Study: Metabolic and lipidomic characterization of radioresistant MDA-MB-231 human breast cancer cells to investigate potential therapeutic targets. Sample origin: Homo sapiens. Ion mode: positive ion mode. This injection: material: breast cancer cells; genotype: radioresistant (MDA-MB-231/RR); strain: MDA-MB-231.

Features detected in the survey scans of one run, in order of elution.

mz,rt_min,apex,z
563.1,1.69,4.0e4,1
798.5,1.69,2.8e4,-
777.2,1.69,2.2e4,-
1118.7,1.69,2.1e4,-
1169.3,1.69,2.0e4,-
586.4,1.69,2.0e4,-
591.6,1.69,1.9e4,-
830.5,1.69,1.9e4,-
762.7,1.69,3.5e4,1
832.9,1.69,3.0e4,-
733.0,1.69,2.9e4,-
776.3,1.69,2.5e4,-
484.5,1.69,2.2e4,-
1038.9,1.69,2.0e4,-
610.4,1.69,4.0e4,-
622.5,1.69,2.6e4,-
1032.8,1.69,2.6e4,-
606.2,1.69,1.9e4,-
609.6,1.70,3.9e4,-
598.7,1.70,2.7e4,-
827.0,1.70,2.3e4,-
612.2,1.70,2.3e4,-
633.1,1.70,2.0e4,-
746.5,1.70,3.3e4,-
782.5,1.70,2.7e4,1
823.3,1.70,2.5e4,-
826.6,1.70,1.9e4,-
583.2,1.70,1.9e4,-
593.7,1.70,3.7e4,-
624.5,1.70,3.2e4,-
522.7,1.70,2.4e4,-
586.9,1.70,2.2e4,-
642.0,1.70,2.1e4,-
631.2,1.70,2.1e4,1
626.0,1.70,2.0e4,-
792.6,1.70,1.9e4,-
834.0,1.70,3.0e4,-
772.6,1.70,2.4e4,-
562.8,1.70,2.3e4,-
750.3,1.70,2.0e4,-
532.2,1.70,3.9e4,-
805.3,1.70,3.7e4,1
578.2,1.70,3.2e4,-
768.5,1.70,2.9e4,-
776.1,1.70,2.8e4,-
810.6,1.70,2.7e4,-
1042.7,1.70,2.7e4,-
687.9,1.70,2.0e4,-
1070.1,1.70,2.0e4,-
759.6,1.71,3.6e4,-
1038.0,1.71,2.4e4,-
744.4,1.71,2.1e4,-
596.4,1.71,2.1e4,-
608.6,1.71,3.9e4,-
594.2,1.71,3.9e4,-
592.0,1.71,3.1e4,-
832.0,1.71,2.5e4,-
769.5,1.71,2.4e4,-
984.8,1.71,2.3e4,-
590.3,1.71,2.1e4,-
733.5,1.71,3.3e4,-
703.4,1.71,3.3e4,-
1014.4,1.71,3.1e4,-
791.1,1.71,2.4e4,-
835.5,1.71,2.1e4,-
831.2,1.71,2.1e4,-
577.2,1.71,3.2e4,-
704.4,1.71,3.2e4,-
1036.5,1.71,3.0e4,1
775.1,1.71,3.0e4,-
773.3,1.71,2.3e4,-
583.1,1.71,2.3e4,-
808.4,1.71,2.2e4,-
706.7,1.71,2.0e4,-
792.2,1.71,2.0e4,-
1013.8,1.71,4.0e4,-
759.0,1.71,3.6e4,-
817.1,1.71,3.2e4,-
593.1,1.71,3.0e4,-
830.1,1.71,2.0e4,-
533.1,1.71,1.9e4,-
807.4,1.71,1.9e4,-
783.0,1.72,2.8e4,-
626.0,1.72,2.6e4,-
807.7,1.72,2.5e4,-
812.5,1.72,2.2e4,-
730.5,1.72,2.0e4,-
784.6,1.72,3.5e4,-
596.1,1.72,3.0e4,-
986.3,1.72,2.7e4,1
985.6,1.72,2.5e4,1
793.3,1.72,2.3e4,-
773.9,1.72,2.1e4,-
823.4,1.72,2.1e4,-
1071.2,1.72,1.9e4,-
608.1,1.72,3.6e4,-
575.9,1.72,2.7e4,-
831.2,1.72,2.5e4,-
813.6,1.72,2.4e4,-
809.6,1.72,2.0e4,-
